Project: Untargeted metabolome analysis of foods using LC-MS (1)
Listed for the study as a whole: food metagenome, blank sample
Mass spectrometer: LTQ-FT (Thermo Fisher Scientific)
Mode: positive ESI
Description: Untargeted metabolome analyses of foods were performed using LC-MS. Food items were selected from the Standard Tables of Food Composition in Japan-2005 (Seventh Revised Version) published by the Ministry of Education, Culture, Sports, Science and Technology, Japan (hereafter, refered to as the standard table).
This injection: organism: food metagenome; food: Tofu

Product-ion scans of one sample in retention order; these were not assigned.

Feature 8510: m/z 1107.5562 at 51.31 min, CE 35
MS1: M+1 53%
455.104 12
866.265 12
885.044 13
921.155 19
1094.220 100

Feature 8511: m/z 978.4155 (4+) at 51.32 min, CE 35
932.682 7
942.312 10
946.938 11
949.663 6
950.460 7
954.135 42
956.058 10
960.753 6
963.170 24
967.471 11
1160.983 6
1161.606 8
1168.129 6
1194.140 7
1203.609 6
1211.282 6
1213.614 13
1214.338 8
1217.870 7
1222.702 18
1234.221 13
1235.130 8
1243.073 14
1243.684 15
1250.135 9
1252.235 6
1255.676 34
1265.910 14
1266.967 11
1271.236 20
1271.957 100
1929.506 7
1957.327 34
1969.836 7
1983.176 10
1987.204 17

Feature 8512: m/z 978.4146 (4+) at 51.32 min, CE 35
925.617 8
926.260 10
928.294 10
932.790 17
942.309 16
947.106 16
949.710 8
950.563 11
954.174 71
955.778 14
956.532 8
958.567 8
962.676 15
963.387 25
967.638 12
1161.260 9
1162.133 15
1194.239 9
1209.495 8
1213.679 36
1217.673 7
1222.540 19
1228.476 9
1234.080 10
1234.808 14
1241.050 8
1243.611 28
1250.648 8
1255.450 28
1256.111 38
1265.756 10
1266.626 11
1271.597 100
1272.363 91
1969.502 11
1985.430 8

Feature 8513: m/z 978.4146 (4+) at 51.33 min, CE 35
916.971 4
925.660 4
932.613 10
939.549 5
941.819 7
942.647 4
950.075 6
951.414 5
954.062 33
955.731 13
958.186 5
960.246 6
962.836 21
967.368 7
1161.274 8
1193.648 4
1209.651 5
1211.022 6
1213.565 24
1217.534 6
1222.710 12
1225.420 4
1234.096 7
1234.799 5
1243.266 19
1249.766 6
1255.598 34
1265.303 5
1266.121 5
1267.137 9
1271.728 100
1890.009 13
1918.072 5
1934.179 4
1977.974 16
1979.937 4

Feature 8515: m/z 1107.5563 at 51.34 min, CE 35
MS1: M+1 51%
625.601 62
675.210 17
701.315 14
795.301 10
859.472 37
861.475 16
905.301 5
978.765 14
980.217 100
990.154 20
1015.252 19
1042.545 78
1090.829 82

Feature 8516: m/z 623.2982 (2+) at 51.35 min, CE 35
183.931 16
219.115 40
261.057 9
263.178 15
269.146 17
367.540 25
379.651 32
419.437 11
429.140 17
454.111 14
460.238 9
466.422 12
469.261 18
470.249 12
493.799 9
564.446 23
566.900 12
569.205 9
578.235 17
582.967 31
590.208 12
591.130 29
593.063 22
599.165 20
605.204 100
606.260 15
609.875 12
630.935 22
648.776 11
685.168 75
736.798 14
761.523 15
775.437 11
887.324 16
937.133 37
961.050 8

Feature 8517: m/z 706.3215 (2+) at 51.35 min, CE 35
263.083 7
318.102 9
359.123 11
398.181 9
443.017 10
459.044 15
493.590 18
515.547 23
548.463 9
552.507 30
576.715 14
584.415 10
605.837 48
607.233 47
619.298 10
631.483 39
659.841 19
661.493 20
669.014 13
675.318 27
681.450 39
687.997 29
688.606 14
690.500 54
693.529 100
751.516 51
840.613 68
848.639 9
864.281 7
1013.324 17
1032.120 19
1033.383 56
1088.373 33
1093.558 30
1165.036 17
1209.832 18

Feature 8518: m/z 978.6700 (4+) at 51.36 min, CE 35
932.578 14
935.049 5
942.016 5
947.213 5
950.648 6
954.057 38
955.512 6
959.874 5
960.626 5
962.975 28
967.445 7
1161.533 10
1167.694 4
1184.887 5
1194.332 11
1204.445 8
1211.019 5
1213.586 31
1216.733 4
1218.155 5
1222.293 8
1223.027 8
1234.035 15
1235.019 4
1240.270 6
1243.283 33
1249.797 5
1252.138 5
1255.121 4
1255.774 45
1265.805 5
1266.814 8
1271.651 100
1272.554 4
1942.825 7
1999.137 26

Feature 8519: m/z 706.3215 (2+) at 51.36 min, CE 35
337.179 8
368.564 8
438.152 20
449.355 18
568.028 15
577.447 27
584.446 45
597.133 11
616.674 13
618.665 59
629.787 25
641.669 6
645.920 32
663.736 8
670.293 36
674.524 22
677.524 10
688.265 23
688.917 11
689.519 45
690.398 10
802.428 80
815.257 27
892.440 46
945.427 23
967.272 16
1001.012 100
1012.886 5
1032.547 39
1087.399 21
1110.636 9
1165.565 22
1207.650 9

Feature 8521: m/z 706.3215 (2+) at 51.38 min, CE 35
273.197 15
461.300 24
472.841 15
492.215 30
544.206 8
556.316 15
559.483 19
585.434 32
603.401 7
607.456 22
623.311 30
658.734 25
668.076 30
669.274 100
674.277 66
687.587 34
709.873 11
722.623 12
725.564 21
771.067 60
824.784 15
841.015 74
977.142 27
1014.758 23
1030.274 9
1031.107 26
1283.560 12

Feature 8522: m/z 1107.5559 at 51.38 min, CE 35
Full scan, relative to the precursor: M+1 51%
308.133 21
516.895 11
674.450 30
747.474 51
765.250 63
859.254 42
867.675 17
958.300 15
1012.420 100

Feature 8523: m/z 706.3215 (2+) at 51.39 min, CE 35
256.799 19
270.490 19
510.289 10
520.752 15
546.184 89
555.408 18
559.274 36
572.845 22
577.534 58
616.798 39
647.026 41
648.214 18
657.668 16
663.335 40
683.931 27
689.403 90
691.146 100
692.829 24
719.061 56
792.876 53
807.401 58
848.721 20
872.421 30
895.600 65
911.171 24
971.211 54
1000.271 67
1025.589 15
1026.679 31
1160.676 24

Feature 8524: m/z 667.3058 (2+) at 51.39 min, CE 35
301.366 16
320.052 31
337.112 19
338.302 16
401.447 40
406.998 53
452.065 25
478.195 25
494.725 15
496.524 22
509.956 100
521.174 25
526.215 13
534.238 24
585.115 22
586.134 47
591.244 32
594.066 50
607.349 19
616.979 41
623.448 46
630.212 24
631.263 18
635.715 48
646.841 17
648.121 61
649.002 92
649.611 14
655.817 32
777.172 13
849.077 25
889.049 22
927.080 19
939.131 42
1025.150 18
1037.084 47

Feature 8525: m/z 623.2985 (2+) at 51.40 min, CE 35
212.797 7
282.622 12
285.187 10
345.604 6
362.980 31
371.194 8
375.196 11
379.046 7
386.168 36
428.773 11
465.295 25
485.640 21
525.445 10
544.590 8
557.378 26
563.373 6
578.307 30
579.170 25
585.897 12
587.805 25
590.295 8
591.334 29
600.191 31
605.135 24
615.984 65
641.995 100
682.388 21
755.147 59
795.919 9
811.126 16
867.113 10
867.764 14
886.039 16
1067.020 35
1071.075 7
1119.248 16

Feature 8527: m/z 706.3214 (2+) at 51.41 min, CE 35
430.844 29
439.383 9
457.279 8
470.257 24
476.863 9
508.544 16
545.105 18
566.301 7
601.404 20
617.252 7
624.511 52
636.124 5
644.638 35
674.871 19
688.771 9
806.196 100
813.146 72
820.696 42
842.147 19
1032.406 28
1129.255 7
1165.561 18

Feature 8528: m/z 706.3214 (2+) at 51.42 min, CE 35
183.993 28
270.435 32
294.062 14
308.756 23
400.322 21
407.854 30
422.390 23
435.211 15
439.247 23
457.144 26
483.005 15
484.224 23
524.596 31
535.198 28
545.558 33
558.416 33
584.262 15
586.886 22
632.524 42
675.645 34
685.387 30
688.446 28
689.511 32
736.571 18
785.880 17
806.610 45
808.861 100
829.197 28
910.201 36
953.163 62
991.552 59
1016.263 37
1026.338 15
1031.458 16
1085.116 27
1123.873 24

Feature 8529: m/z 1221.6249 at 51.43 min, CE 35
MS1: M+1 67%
355.313 4
455.129 3
462.253 9
506.341 10
562.844 6
583.327 5
666.295 3
733.843 3
778.211 12
823.549 4
878.035 13
889.974 6
924.103 4
926.563 2
977.990 10
988.094 2
990.112 32
1075.353 3
1090.120 100
1090.942 4
1131.207 18
1187.168 15

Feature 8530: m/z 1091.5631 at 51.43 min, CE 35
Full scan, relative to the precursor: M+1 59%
324.282 20
556.392 22
633.219 10
683.448 13
753.660 8
854.298 11
867.771 23
934.024 10
948.482 15
988.768 11
1005.078 30
1006.273 18
1037.624 35
1054.486 22
1072.830 100
1073.638 11

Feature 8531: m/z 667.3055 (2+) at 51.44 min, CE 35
273.269 6
320.904 10
321.819 22
339.469 15
416.173 8
425.286 14
469.939 13
476.324 4
504.061 21
510.114 100
526.375 45
539.496 5
545.014 8
565.174 6
579.373 9
583.168 4
591.140 5
594.184 50
603.514 19
607.254 12
623.361 27
634.286 15
635.288 98
648.326 17
649.193 43
792.969 11
813.116 14
831.136 30
848.765 17
882.318 8
938.891 6
940.534 14
977.173 6
999.481 10
1025.210 48
1207.558 8

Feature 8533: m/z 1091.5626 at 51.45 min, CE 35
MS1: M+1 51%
361.867 9
366.265 9
438.444 20
569.436 6
627.345 6
713.805 21
769.299 26
866.499 17
893.269 21
930.406 27
1041.453 100
1073.720 7
1076.070 43

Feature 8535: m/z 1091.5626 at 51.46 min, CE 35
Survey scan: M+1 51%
507.184 18
593.226 21
614.540 94
728.078 23
733.698 34
745.594 12
873.564 8
966.445 34
1005.785 93
1045.290 100
1074.766 22
1075.796 51

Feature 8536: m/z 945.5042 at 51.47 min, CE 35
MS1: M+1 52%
320.250 4
326.098 7
365.124 6
379.304 3
409.831 19
417.320 9
419.388 6
421.409 100
423.474 4
427.247 4
439.144 82
441.302 4
457.202 52
488.441 8
517.393 6
535.274 4
553.448 29
570.786 6
571.443 59
579.181 15
585.251 5
588.898 4
597.307 80
615.384 97
630.891 6
632.433 6
639.652 9
693.592 4
729.086 12
747.408 15
765.457 7
768.755 7
813.202 6
901.541 5
911.830 4
928.552 5

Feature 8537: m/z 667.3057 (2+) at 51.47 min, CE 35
233.333 19
261.469 13
301.994 12
347.010 24
361.482 14
379.099 40
439.315 12
477.206 15
495.578 10
503.790 36
510.306 64
516.878 24
525.267 10
526.626 19
535.929 9
543.773 22
544.397 26
573.260 19
577.386 17
579.513 10
597.802 17
623.256 47
629.486 19
631.224 31
635.409 80
643.907 18
648.357 22
649.118 100
650.619 11
815.992 20
849.141 14
860.448 10
868.542 20
939.185 41
946.881 11
1025.031 11

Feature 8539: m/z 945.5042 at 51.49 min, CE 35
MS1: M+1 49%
291.324 3
379.311 5
381.672 3
390.844 8
421.174 51
423.425 5
431.200 5
439.215 52
441.468 3
457.179 44
459.207 3
481.367 6
517.608 4
535.166 9
553.254 23
569.492 4
571.431 6
579.434 11
581.219 3
597.330 59
615.235 100
633.222 6
663.240 2
686.222 6
711.381 3
729.416 4
746.935 2
765.263 10
794.816 6

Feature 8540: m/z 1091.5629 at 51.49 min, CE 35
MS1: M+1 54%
372.166 82
602.079 85
679.954 29
866.644 86
893.159 100
1025.675 71

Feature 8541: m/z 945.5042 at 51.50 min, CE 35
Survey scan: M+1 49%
292.301 22
305.857 7
397.321 8
403.661 22
421.327 88
422.492 68
423.235 18
439.308 94
440.226 55
441.016 8
478.722 19
518.711 9
535.071 12
535.973 6
553.410 47
554.630 76
571.000 13
572.224 31
580.644 26
581.658 24
589.030 25
590.043 19
597.726 100
598.630 87
600.499 11
615.273 9
616.376 90
662.886 11
712.582 8
730.475 10
733.938 6
739.330 6
748.996 16
765.894 55
809.487 23
860.124 12

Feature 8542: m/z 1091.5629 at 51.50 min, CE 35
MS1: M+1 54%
599.448 44
920.965 18
952.044 30
1068.675 100

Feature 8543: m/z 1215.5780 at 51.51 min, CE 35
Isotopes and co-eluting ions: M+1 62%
536.810 6
713.497 5
731.662 4
743.974 3
853.800 4
875.742 8
907.786 4
924.798 6
926.143 100
927.003 19
958.642 8
1142.018 2
1157.264 10
1193.513 27

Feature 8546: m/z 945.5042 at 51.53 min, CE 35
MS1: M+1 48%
267.328 8
320.832 6
366.380 10
382.395 9
403.967 27
409.372 11
422.444 36
423.300 10
424.457 12
438.924 21
440.327 95
453.282 8
458.033 63
458.771 17
490.592 10
556.438 11
561.626 16
571.220 16
572.323 38
580.005 35
581.535 8
582.385 7
590.342 18
597.522 67
598.451 100
615.939 77
616.626 92
730.441 37
738.246 12
766.156 24
793.501 12
816.417 11
902.927 12
917.633 6
924.211 69
928.516 25

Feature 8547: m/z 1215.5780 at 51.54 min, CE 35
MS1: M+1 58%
449.007 5
549.178 2
719.510 5
734.474 4
759.646 2
812.543 7
855.474 10
907.656 10
925.827 100
926.593 21
936.488 11
961.282 5
1148.235 12
1194.141 2
1197.220 4
